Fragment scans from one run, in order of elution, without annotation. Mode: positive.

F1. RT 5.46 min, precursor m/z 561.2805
561.2830 999
142.9406 805
441.3397 84
148.0067 55
144.9386 48
526.2974 47
527.2935 42
163.1519 40
153.1040 33
459.3551 32

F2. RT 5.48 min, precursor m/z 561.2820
561.2841 999
142.9409 894
441.3309 231
148.0085 95
442.3387 66
526.3182 58
320.9458 55
135.0134 49
161.1334 47
559.2586 46

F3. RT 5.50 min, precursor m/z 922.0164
922.0104 999
135.0049 52
366.2542 47
149.1333 41
677.9712 40
790.0220 40
344.2142 38
441.3055 35
302.3233 34

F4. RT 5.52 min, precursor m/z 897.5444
437.1913 999
438.1924 279
437.1136 105
456.2526 43
439.1977 43
769.3659 38
560.2681 37
437.0016 36
644.0334 36
487.7885 36

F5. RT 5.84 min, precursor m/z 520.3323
184.0743 999
104.1115 212
459.2392 157
185.0754 94
313.2702 84
124.9969 80
479.3195 78
146.9833 67
148.0042 64
149.0667 62

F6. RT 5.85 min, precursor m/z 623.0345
540.0058 999
623.0311 852
477.9917 396
558.0134 308
475.9951 240
393.9635 229
413.9736 159
415.9684 142
455.9878 141
541.0128 128

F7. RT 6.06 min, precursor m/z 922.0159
922.0125 999
184.0796 98
421.2417 93
367.1505 55
301.1410 49
790.9939 49
229.1450 43
302.9647 41

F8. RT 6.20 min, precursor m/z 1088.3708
644.0131 999
467.3508 681
468.3552 196
644.9990 177
645.0309 123
643.8562 117
135.0045 111
467.2459 75
644.9553 65
485.3617 56

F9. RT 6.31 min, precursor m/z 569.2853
135.0820 999
325.1812 203
107.0503 134
285.1473 133
173.1001 104
136.0864 91
133.0660 75
135.0041 41
95.0506 38
147.0876 38

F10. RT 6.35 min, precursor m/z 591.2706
591.2683 999
135.0828 148
341.1090 56
415.3006 41
341.0813 41
505.2318 41
135.0613 40
325.1841 37
359.1223 37
107.0476 36

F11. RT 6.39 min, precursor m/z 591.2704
591.2745 999
135.0875 80
341.1142 53
589.2863 45
342.1024 40
359.1227 38
255.2099 36
107.0562 35
267.1439 34
301.1405 33

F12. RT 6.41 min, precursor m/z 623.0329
540.0043 999
623.0295 912
477.9875 365
558.0168 256
475.9939 244
393.9672 233
455.9868 222
541.0125 154
415.9731 146
331.9549 142

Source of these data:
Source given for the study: animalia
Acquired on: maXis
Preparation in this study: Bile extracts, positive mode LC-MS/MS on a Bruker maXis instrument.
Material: bile
Method: positive mode LC-MS/MS, maXis
Study: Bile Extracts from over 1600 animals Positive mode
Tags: Bile Acids, Animals, Bile Salts
Accession: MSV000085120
